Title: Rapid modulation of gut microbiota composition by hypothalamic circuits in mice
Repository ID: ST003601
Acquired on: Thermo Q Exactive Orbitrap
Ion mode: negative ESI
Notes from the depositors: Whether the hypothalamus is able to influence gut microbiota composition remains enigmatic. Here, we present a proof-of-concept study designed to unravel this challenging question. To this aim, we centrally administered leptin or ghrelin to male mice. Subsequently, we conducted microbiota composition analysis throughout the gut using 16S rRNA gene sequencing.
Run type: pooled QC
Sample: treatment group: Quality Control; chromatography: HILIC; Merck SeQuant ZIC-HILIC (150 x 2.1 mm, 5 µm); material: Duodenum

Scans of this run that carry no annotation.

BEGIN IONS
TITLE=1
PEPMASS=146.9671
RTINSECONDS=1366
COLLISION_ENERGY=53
61.9883 100
END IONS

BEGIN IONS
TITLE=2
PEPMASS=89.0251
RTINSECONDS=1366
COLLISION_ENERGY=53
60.6093 2
62.6596 2
65.4122 2
66.5105 2
71.0140 3
72.4789 2
89.0251 100
END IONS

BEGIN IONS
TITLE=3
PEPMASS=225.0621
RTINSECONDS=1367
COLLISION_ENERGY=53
61.9883 83
85.0258 28
87.9261 42
104.9292 100
184.8358 31
END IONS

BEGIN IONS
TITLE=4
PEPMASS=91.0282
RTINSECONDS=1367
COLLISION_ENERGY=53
52.6596 72
55.6454 72
55.6481 100
65.0825 87
END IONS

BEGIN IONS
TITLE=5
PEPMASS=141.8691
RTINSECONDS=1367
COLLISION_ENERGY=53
66.3248 87
77.1109 80
126.4230 100
END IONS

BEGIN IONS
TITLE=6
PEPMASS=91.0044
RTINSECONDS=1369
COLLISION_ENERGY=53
66.3199 100
END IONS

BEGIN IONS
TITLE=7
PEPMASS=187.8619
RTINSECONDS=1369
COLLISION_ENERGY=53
61.9883 100
141.8695 63
159.8801 43
187.8624 8
END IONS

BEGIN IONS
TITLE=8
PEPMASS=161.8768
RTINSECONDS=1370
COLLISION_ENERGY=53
55.2922 18
56.7439 17
75.7907 16
101.6632 19
143.8664 100
150.7001 19
153.0735 21
161.8768 63
END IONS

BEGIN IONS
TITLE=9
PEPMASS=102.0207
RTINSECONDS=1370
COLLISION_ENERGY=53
98.9603 100
END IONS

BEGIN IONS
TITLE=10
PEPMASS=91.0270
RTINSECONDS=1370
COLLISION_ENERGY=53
50.0817 77
63.1307 90
63.5286 74
79.7502 79
86.8336 100
END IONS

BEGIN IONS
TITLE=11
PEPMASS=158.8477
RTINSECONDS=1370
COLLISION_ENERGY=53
51.2183 37
57.3022 36
65.9718 36
69.1372 39
81.5437 39
95.6575 39
112.6021 43
158.8483 100
END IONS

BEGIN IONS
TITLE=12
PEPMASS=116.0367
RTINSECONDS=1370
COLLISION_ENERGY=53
52.9208 71
57.9916 78
64.0657 74
81.8922 71
84.8843 70
88.0134 85
91.9907 94
97.0788 76
105.0306 100
106.9855 92
114.0727 76
END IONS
